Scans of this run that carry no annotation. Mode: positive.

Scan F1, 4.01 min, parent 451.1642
Weak, <5%: m/z 331.0654
Strong, >25%: m/z 387.1045, 395.0344, 433.0848

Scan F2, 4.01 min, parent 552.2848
Weak, <5%: m/z 122.9161
Medium, 5-25%: m/z 109.9812, 151.8953, 196.0971, 202.9934, 205.2048, 227.7423, 245.0424, 323.1212, 387.1866, 394.4606, 419.4449, 433.1537, 440.1873, 465.1821, 481.6813, 487.9540
Strong, >25%: m/z 391.7946, 471.7610, 489.7733

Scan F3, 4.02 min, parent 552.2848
Weak, <5%: m/z 411.2563, 453.8959, 491.3731, 516.5072
Medium, 5-25%: m/z 239.1503, 327.1065, 409.1443, 494.2052, 533.4995, 534.3198, 535.1096
Strong, >25%: m/z 465.0618

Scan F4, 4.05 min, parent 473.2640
Medium, 5-25%: m/z 253.0701, 269.0774, 353.2808, 359.1550, 360.8592, 371.1837, 388.0954, 399.2080, 413.0716, 413.7418, 415.2302, 416.1751, 417.0298, 427.3424, 437.3037, 441.2260, 445.1796, 454.4518, 456.2791
Strong, >25%: m/z 409.1020, 410.1497, 455.3177

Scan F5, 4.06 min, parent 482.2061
Strong, >25%: m/z 117.0483, 117.0700, 172.1417, 237.1028, 339.2543, 342.7901, 402.8347, 409.1151

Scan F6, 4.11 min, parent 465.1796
Weak, <5%: m/z 331.0618
Strong, >25%: m/z 387.1013, 409.0074, 433.0504

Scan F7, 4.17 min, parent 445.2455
Weak, <5%: m/z 235.2404, 253.1040, 293.1627, 301.1172, 315.3365, 341.1977, 389.1928, 435.6749
Medium, 5-25%: m/z 189.1748, 214.0612, 257.1491, 258.1170, 303.1772, 356.2707, 366.1721, 385.3855, 387.1316, 399.0811, 426.2702
Strong, >25%: m/z 409.2537, 427.2876, 429.0129

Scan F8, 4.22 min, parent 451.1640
Weak, <5%: m/z 331.0502
Medium, 5-25%: m/z 434.0319
Strong, >25%: m/z 387.0926, 395.0137, 433.0919

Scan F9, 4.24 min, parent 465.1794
Weak, <5%: m/z 331.1177
Strong, >25%: m/z 387.1707, 409.1031, 433.1331

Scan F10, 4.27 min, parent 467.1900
Weak, <5%: m/z 323.0349, 433.1546
Medium, 5-25%: m/z 331.1300, 371.1894, 378.0946, 379.0958, 387.1950, 411.1234, 434.1585, 449.1780
Strong, >25%: m/z 332.1333, 333.1359, 389.1989, 435.1598, 467.1848

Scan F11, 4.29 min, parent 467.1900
Weak, <5%: m/z 332.1628, 333.2006
Medium, 5-25%: m/z 387.1739, 409.1162, 410.1245, 411.1177, 433.1734
Strong, >25%: m/z 388.1991, 389.1691, 434.1521, 435.1298

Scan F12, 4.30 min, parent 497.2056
Medium, 5-25%: m/z 196.9886, 440.0947, 441.0925, 447.0958, 466.1799
Strong, >25%: m/z 401.1654, 419.1425, 465.1163, 479.1388

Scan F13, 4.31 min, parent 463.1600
Medium, 5-25%: m/z 275.0082, 351.0397
Strong, >25%: m/z 407.1024, 463.1649

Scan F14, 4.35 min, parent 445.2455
Weak, <5%: m/z 209.1966, 297.1525, 347.1670
Medium, 5-25%: m/z 123.9531, 183.0964, 285.1220, 315.1208, 334.7916, 343.1888, 345.0115, 369.2536, 383.2442, 387.1853, 399.3162, 401.9372, 413.1854, 426.4247, 436.3011
Strong, >25%: m/z 271.1583, 409.4303, 427.2533, 429.0146

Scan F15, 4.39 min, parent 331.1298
Medium, 5-25%: m/z 83.0198, 101.0263, 180.9861, 227.1272
Strong, >25%: m/z 174.9780, 231.0672, 275.1034

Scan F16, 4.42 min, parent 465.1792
Weak, <5%: m/z 331.0662
Strong, >25%: m/z 387.0874, 409.0071, 433.0447

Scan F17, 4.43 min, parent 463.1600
Medium, 5-25%: m/z 275.0081, 351.0395
Strong, >25%: m/z 407.1022, 463.1646

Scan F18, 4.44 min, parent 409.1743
Weak, <5%: m/z 353.0814, 391.3459
Strong, >25%: m/z 331.0891, 377.0334

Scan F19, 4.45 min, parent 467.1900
Weak, <5%: m/z 323.0341, 388.1943
Medium, 5-25%: m/z 331.1292, 332.1342, 371.1873, 378.0962, 387.1952, 411.1228, 433.1552, 434.1576, 449.1776
Strong, >25%: m/z 333.1362, 379.0967, 389.1988, 435.1591, 467.1844

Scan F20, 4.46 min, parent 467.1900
Weak, <5%: m/z 332.0380, 333.1401
Medium, 5-25%: m/z 387.1307, 409.0698, 410.0319, 411.0268, 433.0970
Strong, >25%: m/z 388.1322, 389.1248, 434.0932, 435.0550

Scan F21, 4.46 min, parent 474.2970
Medium, 5-25%: m/z 91.0054, 116.0275, 118.1084, 195.0259, 305.6891, 321.2192, 387.6695, 412.0054
Strong, >25%: m/z 331.1305, 387.1926, 409.1735

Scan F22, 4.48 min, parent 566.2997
Weak, <5%: m/z 257.1642, 283.1840, 323.2142, 409.2080, 420.1701, 452.1922, 467.2206, 498.2091, 506.2254, 507.3021, 515.5696, 525.0046
Medium, 5-25%: m/z 180.1162, 433.0555, 466.1562, 493.2171, 508.3309, 547.2211, 548.3207, 549.3581, 557.3859
Strong, >25%: m/z 465.0904

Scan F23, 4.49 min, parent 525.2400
Weak, <5%: m/z 208.0782, 284.9005, 350.3171, 427.1772, 469.1928, 494.4211, 508.3208
Medium, 5-25%: m/z 139.0467, 401.2197, 409.2789, 447.2052, 506.6507, 507.4533, 516.4943
Strong, >25%: m/z 419.2484, 465.2426, 466.1328, 467.1324, 483.1105

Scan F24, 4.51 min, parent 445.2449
Weak, <5%: m/z 315.2144
Medium, 5-25%: m/z 129.1181, 165.0820, 181.1073, 190.9536, 208.0388, 208.9350, 329.2563, 333.2378, 341.1612, 358.7379, 385.3838, 397.0751, 405.6784, 427.2650
Strong, >25%: m/z 157.9107, 371.2571, 386.3277, 429.1653

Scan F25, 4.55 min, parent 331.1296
Weak, <5%: m/z 100.9679
Medium, 5-25%: m/z 83.0506, 180.9332, 226.9579
Strong, >25%: m/z 174.9402, 230.9910, 274.9721

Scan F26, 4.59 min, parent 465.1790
Weak, <5%: m/z 331.0849
Strong, >25%: m/z 387.1466, 409.0516, 433.0826

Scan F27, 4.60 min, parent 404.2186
Weak, <5%: m/z 97.1307, 267.1707, 309.1902, 323.0194
Medium, 5-25%: m/z 111.0644, 170.9304, 185.2037, 194.8750, 227.1429, 263.1836, 272.0470, 281.2364, 292.3331, 297.2456, 301.0307, 307.0932, 315.1659, 348.2111, 349.1671, 396.0742
Strong, >25%: m/z 386.4430, 387.2721

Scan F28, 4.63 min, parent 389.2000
Weak, <5%: m/z 176.0192, 177.0203, 233.0827, 276.0712
Medium, 5-25%: m/z 175.0157, 277.0728, 389.1987
Strong, >25%: m/z 332.1341, 333.1360

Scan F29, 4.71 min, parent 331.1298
Weak, <5%: m/z 101.0616
Medium, 5-25%: m/z 83.0114, 181.0735, 226.9746
Strong, >25%: m/z 174.9945, 231.0270, 275.0421

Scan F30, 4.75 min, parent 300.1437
Weak, <5%: m/z 202.1232, 216.1686
Medium, 5-25%: m/z 108.1460, 140.1859, 165.1194, 166.8172, 168.1389, 169.1513, 193.1021, 200.1378, 215.0794, 222.0536, 225.1353, 240.1802, 241.1078, 242.1036, 256.1302, 258.3095, 268.1649, 272.3229
Strong, >25%: m/z 282.0681, 283.1719

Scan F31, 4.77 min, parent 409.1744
Weak, <5%: m/z 123.0528, 166.9704, 177.2217, 263.1110, 313.1871, 317.0646, 331.9730, 335.1735, 350.2444, 392.2537, 400.2258
Medium, 5-25%: m/z 295.0906, 345.4065, 346.9980, 349.2328, 351.0561, 363.2766, 374.3566, 381.3296
Strong, >25%: m/z 331.1039, 377.0991, 391.1675

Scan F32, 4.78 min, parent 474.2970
Medium, 5-25%: m/z 123.0351, 194.1726, 357.1161, 372.2720, 376.8239, 388.4486, 389.2151, 411.2045, 414.8478, 416.2955, 419.2542, 427.3517, 431.8297, 437.3619, 438.4137, 439.3173, 465.6938
Strong, >25%: m/z 387.1709, 414.0417, 455.4171, 456.3092, 457.1796

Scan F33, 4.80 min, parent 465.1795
Weak, <5%: m/z 447.2032
Medium, 5-25%: m/z 331.0881
Strong, >25%: m/z 387.1361, 409.0468, 433.0963

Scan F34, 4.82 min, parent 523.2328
Weak, <5%: m/z 279.2747, 330.3657, 347.2982, 351.2463, 385.3644, 403.2707, 409.2232, 423.1583, 425.0000, 435.2300, 468.4500, 479.2298, 485.1509
Medium, 5-25%: m/z 348.3814, 463.1445, 504.4590, 505.4232
Strong, >25%: m/z 465.1664

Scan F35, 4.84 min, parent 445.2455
Medium, 5-25%: m/z 179.1176, 223.0664, 293.0033, 297.1938, 313.1255, 315.1732, 343.1447, 356.9133, 360.0301, 360.6593, 371.1071, 382.9211, 385.1972, 387.1636, 403.3475, 411.1324, 426.3275, 433.5156, 436.7029
Strong, >25%: m/z 409.2959, 427.2202, 428.8920

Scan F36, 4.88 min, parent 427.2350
Weak, <5%: m/z 101.0596, 208.9601, 230.9443, 252.1156, 378.9637
Medium, 5-25%: m/z 129.0539, 226.8864, 427.2336
Strong, >25%: m/z 328.8340

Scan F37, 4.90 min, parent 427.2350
Medium, 5-25%: m/z 111.0499, 123.0215, 128.9615, 141.1009, 185.0849, 255.2345, 267.0778, 287.2473, 311.2418, 315.2235, 339.2385, 353.2115, 364.9169, 367.2622, 369.0995, 383.0234, 391.4537, 410.4060, 418.2597
Strong, >25%: m/z 269.1419, 328.8905, 409.3011

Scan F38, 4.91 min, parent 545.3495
Medium, 5-25%: m/z 285.1452, 357.0963, 369.1991, 391.3242, 393.0703, 394.3070, 409.0320, 425.2063, 446.6840, 449.1519, 460.1877, 499.7578, 503.1845, 509.1349, 526.3658, 528.1474, 545.3469
Strong, >25%: m/z 423.3135, 450.1855, 485.1086, 489.0271, 527.3182

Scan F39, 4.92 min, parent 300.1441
Weak, <5%: m/z 140.0934
Medium, 5-25%: m/z 57.0094, 90.0174, 97.0410, 99.0369, 112.0139, 124.9580, 138.0200, 150.1290, 179.1727, 180.9694, 202.1344, 237.2504, 238.2094, 254.1423, 265.1279, 269.3219, 272.2112
Strong, >25%: m/z 239.8919, 264.1212, 282.3018, 283.1740

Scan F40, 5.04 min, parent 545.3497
Medium, 5-25%: m/z 193.1267, 209.1890, 210.9682, 224.8557, 371.1024, 393.2357, 423.4642, 425.2951, 432.4751, 447.3923, 449.2184, 491.3494, 503.3838, 509.2106
Strong, >25%: m/z 355.2355, 394.0778, 450.1580, 485.2202, 487.1448, 489.1389, 513.2506, 527.4641

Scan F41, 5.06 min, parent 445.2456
Medium, 5-25%: m/z 98.9954, 284.8715, 300.1436, 343.1312, 364.8374, 394.4512, 427.3230
Strong, >25%: m/z 445.2452

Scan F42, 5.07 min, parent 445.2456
Medium, 5-25%: m/z 167.0265, 255.1028, 313.1523, 329.3438, 332.9985, 341.0698, 347.1173, 357.0196, 360.0223, 382.2448, 385.1040, 386.1067, 387.1030, 389.0526, 401.0954, 409.2636, 413.1558, 417.3118, 428.1239, 436.1060
Strong, >25%: m/z 427.1560, 429.0521

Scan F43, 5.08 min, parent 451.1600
Weak, <5%: m/z 117.0100, 135.0206, 275.0684, 313.1201
Medium, 5-25%: m/z 165.0313, 175.0154, 231.0783, 321.0289, 339.0398, 369.1829
Strong, >25%: m/z 331.1306, 377.0917, 387.1936, 395.1018, 433.1544, 451.1647

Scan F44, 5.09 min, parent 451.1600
Medium, 5-25%: m/z 331.1399, 394.2521
Strong, >25%: m/z 387.1715, 395.1010, 433.1403

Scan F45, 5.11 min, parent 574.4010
Strong, >25%: m/z 165.9259, 173.8909, 219.8766, 244.9326, 252.1812, 270.7329, 323.6874, 415.7407, 431.2269, 452.3594, 482.9005, 493.7463, 495.1947

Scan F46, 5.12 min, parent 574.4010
Medium, 5-25%: m/z 187.0644, 385.4716, 399.3011, 463.3870, 474.2874, 476.2684, 488.2990, 489.1449, 514.4002, 516.2114, 517.1850, 519.5366, 520.6157, 537.2034, 541.4213, 542.3295, 565.9208
Strong, >25%: m/z 487.3125, 555.4258, 556.4734, 557.3094, 565.1656

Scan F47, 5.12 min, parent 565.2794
Weak, <5%: m/z 124.9651, 529.0658
Medium, 5-25%: m/z 387.1911, 395.1038, 433.1500, 446.6981, 460.4478, 509.2184, 519.0554
Strong, >25%: m/z 451.1648

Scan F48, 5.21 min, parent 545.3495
Medium, 5-25%: m/z 340.0900, 379.3247, 397.3427, 408.8519, 430.9544, 446.4584, 460.4379, 465.3513, 481.5313, 487.1071, 509.3658, 513.7816
Strong, >25%: m/z 289.2204, 329.3330, 358.2455, 366.0197, 415.1948, 485.2861, 489.0323, 507.8697, 527.2887, 536.7881

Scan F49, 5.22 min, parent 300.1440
Weak, <5%: m/z 117.0691, 177.1592, 187.0623, 232.1340, 239.2276, 242.3026
Medium, 5-25%: m/z 122.9942, 197.1480, 206.2047, 207.0965, 226.0314, 240.2162, 241.0471, 244.2821, 253.1288, 254.2617, 265.1763, 268.2908, 272.1530, 284.1052
Strong, >25%: m/z 282.1063, 283.2460

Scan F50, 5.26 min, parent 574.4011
Medium, 5-25%: m/z 122.8835, 191.1008, 224.0313, 325.1945, 335.1974, 460.2804, 516.3430, 518.3120, 521.3812, 541.7122, 542.4069
Strong, >25%: m/z 430.9187, 463.1617, 476.1456, 487.3115, 488.1901, 489.0951, 517.2142, 555.7299, 556.5122, 557.3347, 565.1611

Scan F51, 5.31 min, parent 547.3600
Medium, 5-25%: m/z 284.9225, 373.4287, 415.2671, 433.2947, 435.0872, 459.1107, 463.0575, 486.7065, 488.3204, 491.2438, 499.1168, 532.6666, 538.5042
Strong, >25%: m/z 362.3181, 448.9722, 487.3195, 489.2524, 511.3651, 515.3065, 528.6359, 529.3619, 530.3141

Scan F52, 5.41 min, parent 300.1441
Weak, <5%: m/z 116.0549, 160.0766, 187.9212, 212.1074, 218.1452
Medium, 5-25%: m/z 97.1243, 100.0841, 111.1432, 124.0515, 168.0744, 215.9681, 226.0971, 239.2434, 240.0314, 241.2623, 243.3066, 254.1840, 264.2387, 272.1393
Strong, >25%: m/z 265.2105, 282.1442, 283.1966

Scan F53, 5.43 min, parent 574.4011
Medium, 5-25%: m/z 147.0772, 149.0469, 238.0785, 277.2941, 399.3810, 455.3201, 466.5714, 486.5002, 504.3097, 514.1851, 529.4111, 537.2149, 538.3414, 539.5959, 541.3089, 542.3412, 565.3287
Strong, >25%: m/z 487.2653, 488.3181, 555.3874, 556.4399, 557.3885

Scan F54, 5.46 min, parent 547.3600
Medium, 5-25%: m/z 279.2568, 307.0613, 343.1021, 401.1751, 411.1504, 417.4029, 429.2744, 431.3437, 448.7992, 459.3732, 470.3647, 473.2336, 488.3482, 491.1937, 501.4710, 503.2989, 511.4127, 515.3909
Strong, >25%: m/z 487.1854, 528.7872, 529.4608, 530.3843

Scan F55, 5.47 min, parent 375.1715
Strong, >25%: m/z 263.0469, 319.1093, 375.1723

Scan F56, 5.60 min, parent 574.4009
Medium, 5-25%: m/z 341.1015, 392.2785, 418.3444, 423.1936, 476.2368, 482.3454, 499.1559
Strong, >25%: m/z 205.0722, 237.1865, 331.3783, 431.3557, 487.4065, 488.5474, 489.3555, 521.3065, 528.8360, 538.2721, 539.1351, 555.5107, 556.6172, 557.3760, 565.4179

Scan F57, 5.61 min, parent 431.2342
Medium, 5-25%: m/z 263.0467
Strong, >25%: m/z 319.1093, 375.1721

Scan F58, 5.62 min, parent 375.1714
Strong, >25%: m/z 263.0468, 319.1092, 375.1721

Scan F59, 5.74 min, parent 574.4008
Medium, 5-25%: m/z 123.1135, 349.1132, 386.3045, 401.4152, 442.3344, 461.2477, 477.1100, 497.1921, 511.5492, 514.2443, 516.3490, 518.2236, 539.3375, 541.2647, 542.3648, 545.4091, 565.5438
Strong, >25%: m/z 487.3428, 488.3080, 555.4743, 556.3669, 557.3816

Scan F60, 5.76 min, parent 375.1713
Strong, >25%: m/z 263.0470, 319.1095, 375.1725

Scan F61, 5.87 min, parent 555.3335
Medium, 5-25%: m/z 381.3640, 413.4282, 415.2609, 421.2393, 425.3801, 433.4186, 435.2487, 457.1204, 465.4774, 467.2967, 470.1538, 473.0879, 487.2465, 495.2779, 497.2996, 501.4434, 512.3531, 519.5432, 536.4987, 546.4752
Strong, >25%: m/z 537.3973, 538.4599

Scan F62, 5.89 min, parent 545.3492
Medium, 5-25%: m/z 297.1722, 347.8771, 357.0440, 390.2336, 415.3542, 416.2478, 487.3430, 528.0865
Strong, >25%: m/z 365.3670, 431.1808, 481.2551, 516.6937, 526.3123, 527.2859

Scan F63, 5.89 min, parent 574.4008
Medium, 5-25%: m/z 268.9944, 367.3410, 378.2007, 419.5106, 420.3212, 432.3368, 435.3367, 457.0852, 463.3924, 489.2911, 491.2216, 511.1577, 514.2134, 524.5696, 537.3386
Strong, >25%: m/z 431.2405, 451.2751, 452.2895, 487.3112, 555.2524, 556.3422, 557.3165

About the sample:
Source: Homo sapiens
Instrument: LTQ Velos ETD
Sample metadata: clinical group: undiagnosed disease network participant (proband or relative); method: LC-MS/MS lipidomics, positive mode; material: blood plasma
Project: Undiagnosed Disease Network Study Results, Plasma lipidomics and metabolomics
